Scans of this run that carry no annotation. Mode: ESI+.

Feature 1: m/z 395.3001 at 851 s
55.059 35
81.073 43
91.058 30
95.048 47
109.065 92
121.067 53
135.074 37
137.094 75
161.144 30
175.067 42
236.143 98
245.062 37
246.106 100
249.096 50
349.138 45
349.184 74
377.152 31
377.176 62

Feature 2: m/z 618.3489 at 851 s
69.071 5
70.068 16
212.143 6
217.071 8
229.157 12
233.162 32
236.174 6
245.112 78
247.142 6
261.159 19
323.087 14
347.185 14
358.201 11
554.048 14
572.243 14
601.214 19
608.151 19
618.353 100

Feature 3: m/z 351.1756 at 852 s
121.064 11
131.076 13
134.099 13
136.074 14
159.079 17
168.062 18
185.102 11
189.120 13
201.116 10
201.133 13
211.117 10
218.050 45
278.199 13
290.114 26
305.172 11
319.134 20
333.125 13
351.172 100

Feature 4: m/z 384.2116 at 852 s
116.069 67
121.065 17
138.089 14
142.091 28
168.082 30
176.109 31
188.079 32
206.124 89
210.062 23
235.069 48
236.085 24
244.104 97
264.162 13
338.144 100
366.138 15

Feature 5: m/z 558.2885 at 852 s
86.097 18
130.064 3
144.086 20
171.093 4
182.058 11
223.148 8
226.119 4
252.130 9
261.136 36
298.133 19
309.132 10
340.165 16
523.182 19
540.263 62
558.284 100

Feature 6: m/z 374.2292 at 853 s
72.084 24
86.099 64
144.083 29
159.033 20
160.130 67
164.077 21
187.106 100
237.091 19
253.970 58
267.992 27
268.012 27
268.991 90
270.005 63
274.082 20
326.077 29
356.138 19
356.158 50
358.072 54

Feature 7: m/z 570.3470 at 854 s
116.073 6
128.070 64
177.059 8
185.123 10
213.120 39
241.157 48
259.135 7
269.146 51
340.189 100
365.113 12
408.203 9
453.267 24
453.295 10
455.212 13
498.223 25
524.191 14
552.151 7
552.211 7

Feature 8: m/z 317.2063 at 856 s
69.072 6
86.098 67
91.058 4
130.063 5
132.102 10
158.055 7
158.118 100
172.116 8
200.106 7
242.154 9
271.085 6

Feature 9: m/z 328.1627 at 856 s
56.057 18
70.066 28
130.068 59
140.046 42
146.065 23
156.085 18
163.026 24
167.052 34
167.075 43
168.073 18
168.083 22
180.081 19
185.068 100
241.054 26
242.122 22
251.077 23
310.134 25
310.245 33

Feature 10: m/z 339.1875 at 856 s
78.047 3
105.073 3
165.074 5
177.054 5
180.103 6
194.074 5
217.056 1
224.093 3
226.104 28
234.113 3
303.225 3
321.114 7
339.188 100

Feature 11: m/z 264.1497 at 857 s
134.063 7
167.077 11
168.077 11
176.071 6
180.082 17
195.095 10
196.102 5
206.084 8
220.079 16
221.099 5
231.091 7
234.108 9
236.119 46
246.111 8
246.180 8
248.113 6
262.133 6
264.147 100

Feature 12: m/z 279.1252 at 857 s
65.041 6
121.027 11
149.023 100
201.048 13

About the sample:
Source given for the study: vinegar
Mass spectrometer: Agilent 5977B,  TripleTOF5600
This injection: material: commercial vinegar
Dataset: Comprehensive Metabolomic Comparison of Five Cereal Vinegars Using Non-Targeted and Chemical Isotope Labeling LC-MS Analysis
